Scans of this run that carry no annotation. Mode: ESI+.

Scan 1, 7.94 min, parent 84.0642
# top
56.0502
# low
55.0549, 79.9800

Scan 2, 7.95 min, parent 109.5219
# top
87.0044
# mid
69.0453, 77.9991, 96.0096, 98.0139
# low
72.9375, 74.9981, 86.0066, 90.9480, 93.0451

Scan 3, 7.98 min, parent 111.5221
# top
88.0045
# high
97.0098
# mid
89.0024, 98.0076
# low
56.9654, 70.0407, 100.0118, 106.0147

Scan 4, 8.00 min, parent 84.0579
# top
56.0502, 84.0559
# low
63.9622, 64.9864

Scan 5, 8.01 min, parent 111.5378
# top
88.0045
# high
89.0022, 97.0098, 98.0074
# mid
56.9655, 69.8893, 70.0657

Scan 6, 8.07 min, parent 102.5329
# top
56.9655
# high
79.0183, 88.0235
# mid
70.0130

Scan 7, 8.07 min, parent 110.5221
# top
87.0044, 88.0046
# high
97.0098
# mid
69.0452, 69.9811, 72.9374, 77.9991, 78.9992, 96.0095, 99.0141
# low
56.9655, 70.0656, 83.0607, 90.9480, 93.0449, 106.0149

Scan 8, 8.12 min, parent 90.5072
# top
72.0813
# mid
56.0620, 70.0658

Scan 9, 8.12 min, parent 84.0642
# top
56.0502

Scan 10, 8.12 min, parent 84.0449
# top
84.0448
# mid
56.0502

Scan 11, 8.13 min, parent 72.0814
# top
72.0813
# high
55.0549
# mid
57.0579, 69.6196
# low
53.0392, 55.0186, 61.0153

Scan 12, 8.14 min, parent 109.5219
# top
87.0044
# mid
69.0453, 77.9993, 96.0095, 98.0138
# low
67.0547, 68.0500, 72.9377, 74.9980, 82.0655, 86.0066, 89.0085, 90.9480, 93.0450

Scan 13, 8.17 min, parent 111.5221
# top
88.0046
# high
89.0022, 97.0098, 98.0075
# mid
70.0658, 78.9992
# low
56.9656, 70.0406, 98.9618, 100.0115, 106.0153

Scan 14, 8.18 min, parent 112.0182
# top
89.0022, 98.0075
# high
112.0179
# mid
79.9971, 88.0047, 97.0096, 101.0114
# low
56.0503, 84.0812, 95.0243, 100.0144

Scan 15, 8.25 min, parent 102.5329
# top
56.9655
# high
79.0183
# mid
70.0131, 88.0233
# low
58.9109, 60.0450

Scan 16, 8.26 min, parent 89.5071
# top
72.0813
# mid
61.0291, 72.0451
# low
70.0659

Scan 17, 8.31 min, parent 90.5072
# top
72.0813
# mid
70.8436
# low
80.5387

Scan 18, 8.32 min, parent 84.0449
# top
84.0448
# mid
56.0502

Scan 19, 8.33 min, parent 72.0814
# top
72.0813
# high
55.0549
# mid
57.0579
# low
53.0392, 55.0186, 56.0503

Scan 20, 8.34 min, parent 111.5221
# top
88.0046, 97.0098
# high
89.0022, 98.0074
# mid
57.9355, 70.0657, 100.0138
# low
70.0405, 77.0135, 78.9994, 98.9617, 106.0154, 107.0128

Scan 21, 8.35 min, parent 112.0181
# top
89.0023, 98.0075
# high
112.0181
# mid
88.0045, 97.0098, 100.0135
# low
70.0656, 79.9971, 101.0118, 107.0126

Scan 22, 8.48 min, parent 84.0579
# top
56.0502, 84.0559
# mid
57.0536
# low
57.0706, 73.0477

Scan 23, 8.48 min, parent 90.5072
# top
72.0813
# mid
70.0658
# low
65.0394

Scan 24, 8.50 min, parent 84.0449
# top
84.0448
# high
56.0502
# low
57.0535, 81.9444

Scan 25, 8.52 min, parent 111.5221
# top
88.0046
# high
89.0023, 97.0098
# mid
70.0657, 98.0075, 100.0136
# low
57.9354, 78.9994, 106.0150

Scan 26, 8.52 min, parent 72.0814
# top
72.0813
# high
55.0549
# mid
57.0580
# low
53.0393, 55.0186

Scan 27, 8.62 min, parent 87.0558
# top
70.0657
# high
59.0610, 87.0557

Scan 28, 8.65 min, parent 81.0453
# top
54.0345, 81.0451
# mid
53.0392, 71.8979, 79.0547

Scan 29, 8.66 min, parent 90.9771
# top
65.0391, 70.8989
# high
73.0847, 78.9414, 90.9768

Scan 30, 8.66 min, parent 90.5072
# top
72.0813
# mid
70.0657
# low
71.9205, 81.9241

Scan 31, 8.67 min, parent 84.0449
# top
84.0448
# high
56.0502
# mid
57.0535
# low
67.0547, 71.9110

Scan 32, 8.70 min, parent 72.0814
# top
72.0813
# high
55.0549
# mid
57.0579
# low
53.0392, 55.0185, 56.0501

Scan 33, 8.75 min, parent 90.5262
# top
72.0813
# low
76.9749

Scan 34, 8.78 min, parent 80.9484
# top
54.0346
# high
80.9482
# mid
66.9711, 79.0546

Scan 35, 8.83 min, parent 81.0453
# top
54.0345, 81.0452
# mid
79.0546
# low
62.9905, 71.8959

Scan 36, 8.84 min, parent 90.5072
# top
72.0813
# low
65.0391

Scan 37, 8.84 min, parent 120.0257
# top
102.0916
# mid
56.0502, 74.0606, 103.0541

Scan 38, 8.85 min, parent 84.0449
# top
84.0448
# high
56.0502
# mid
57.0535
# low
73.0475

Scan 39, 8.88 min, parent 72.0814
# top
72.0813
# high
55.0549
# mid
57.0581
# low
53.0393, 55.0186, 56.0502

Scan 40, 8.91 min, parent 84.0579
# top
84.0560
# high
56.0502
# mid
57.0535
# low
67.0549, 69.0581

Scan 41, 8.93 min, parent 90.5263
# top
72.0813
# mid
71.1838
# low
59.4418, 62.7695, 64.1843

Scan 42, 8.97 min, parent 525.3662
# top
525.3655
# low
73.9246, 137.1364, 164.1069, 277.1845, 426.7781

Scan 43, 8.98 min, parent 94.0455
# top
71.0296
# mid
62.0245, 71.0621, 71.0654, 80.0347

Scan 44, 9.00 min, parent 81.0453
# top
54.0345, 81.0451
# mid
79.0547
# low
69.0878

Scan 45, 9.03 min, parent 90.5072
# top
72.0813
# mid
72.0448
# low
53.0453, 59.0767

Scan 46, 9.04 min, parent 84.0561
# top
56.0502, 84.0560
# high
57.0536
# low
67.0294, 67.0549

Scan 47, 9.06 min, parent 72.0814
# top
72.0813
# high
55.0549
# mid
57.0580, 69.5294
# low
53.0392, 55.0186, 56.0500

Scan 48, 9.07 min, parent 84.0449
# top
84.0448
# high
56.0502
# mid
57.0535
# low
67.0548

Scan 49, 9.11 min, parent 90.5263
# top
72.0813
# mid
65.0393

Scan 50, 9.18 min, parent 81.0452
# top
54.0345, 81.0452
# mid
79.0547

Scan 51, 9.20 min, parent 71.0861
# top
54.0345
# mid
54.3344

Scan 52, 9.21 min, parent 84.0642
# top
56.0502, 57.0535
# high
84.0642

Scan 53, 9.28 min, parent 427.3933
# top
95.0858, 109.1012
# high
69.0704, 81.0704, 107.0858, 121.1011, 123.1170, 135.1166, 191.1799, 409.3835
# mid
55.0548, 83.0858, 93.0704, 119.0852, 133.1010, 149.1325, 161.1325, 205.1948

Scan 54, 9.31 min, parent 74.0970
# top
74.0969
# mid
56.0502
# low
57.0342, 57.0705, 58.0658

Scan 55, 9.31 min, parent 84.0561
# top
56.0502, 57.0535
# high
84.0562
# low
67.0299

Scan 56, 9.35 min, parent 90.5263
# top
72.0813
# mid
70.0657, 72.0451

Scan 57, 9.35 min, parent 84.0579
# top
56.0502, 57.0535
# high
84.0562

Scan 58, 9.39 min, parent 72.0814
# top
72.0813
# high
55.0549
# mid
57.0580
# low
53.0392, 54.0346, 55.0185, 56.0501

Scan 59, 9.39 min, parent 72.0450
# top
55.0549
# high
57.0580, 72.0449
# mid
56.0501
# low
53.0393, 55.0185

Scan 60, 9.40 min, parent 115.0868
# top
73.0765
# high
56.0502, 59.0372, 115.0868
# mid
59.0610, 69.0704, 70.0658, 72.0813, 74.0605, 80.0581, 82.0531, 97.0764, 98.0603
# low
50.8947, 69.0456, 83.0607, 97.0831, 98.0476

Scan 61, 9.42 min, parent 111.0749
# top
88.0046
# high
70.0657, 97.0098
# mid
78.9993, 111.0748
# low
57.9354, 68.0500, 69.0452, 70.0292, 70.0405, 83.0608, 94.0653, 100.0139, 106.0148

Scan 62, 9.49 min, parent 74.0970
# top
74.0969
# mid
56.0502
# low
57.0341, 57.0706, 58.0657

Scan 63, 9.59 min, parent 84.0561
# top
57.0535
# high
56.0502, 84.0562

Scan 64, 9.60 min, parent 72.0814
# top
72.0813
# high
55.0549
# mid
57.0580
# low
53.0392, 54.0345, 55.0185, 56.0501

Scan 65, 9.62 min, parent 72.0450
# top
55.0549
# high
57.0580, 72.0449
# mid
55.0186, 56.0502
# low
53.0393, 54.0346, 70.0657

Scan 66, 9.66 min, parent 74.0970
# top
74.0969
# high
56.0502
# low
57.0342, 57.0706

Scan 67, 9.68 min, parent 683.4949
# top
519.3646, 683.4949
# high
308.1488
# mid
216.1373, 335.2190, 391.2819, 407.2392
# low
71.9340, 174.1275, 234.1485, 244.1322, 290.1384, 364.2066, 459.2437, 460.0074, 519.2865, 557.2253, 633.9357

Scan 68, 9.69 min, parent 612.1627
# top
225.0425, 299.0610
# high
91.0577, 223.0633, 285.0090, 355.0691
# mid
73.0473, 114.0735, 227.0218, 266.9983, 268.9772, 281.0500, 283.0299, 297.0816, 322.0764, 371.1007, 373.0807
# low
167.0552

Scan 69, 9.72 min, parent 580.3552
# top
327.0774, 537.3126
# high
71.0861, 397.1560
# mid
233.0358, 264.1221, 282.1327, 467.2358
# low
192.1379, 327.0391

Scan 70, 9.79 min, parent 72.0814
# top
72.0813
# high
55.0549
# mid
57.0580
# low
53.0393, 54.0345, 55.0185, 56.0501, 70.0657

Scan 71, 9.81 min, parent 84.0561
# top
57.0535
# high
56.0502, 84.0563
# low
67.0297, 67.0549

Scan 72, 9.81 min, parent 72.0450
# top
55.0549
# high
57.0580, 72.0449
# mid
55.0185, 56.0502
# low
53.0393, 54.0346, 70.0656

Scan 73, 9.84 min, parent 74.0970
# top
74.0969
# high
56.0502
# low
57.0342, 57.0705, 58.0658

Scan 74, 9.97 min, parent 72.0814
# top
72.0813
# high
55.0550
# mid
57.0580
# low
53.0393, 54.0346, 55.0186, 56.0502, 70.0657

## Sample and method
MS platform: Q Exactive Plus
Extract: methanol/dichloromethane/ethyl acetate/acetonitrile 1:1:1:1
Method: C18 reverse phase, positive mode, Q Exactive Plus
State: OK
Setting: city: Norman
Material: backyard soil
Data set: Universtiy of Oklahoma USA soils 2019
Tags: soil, citizen science
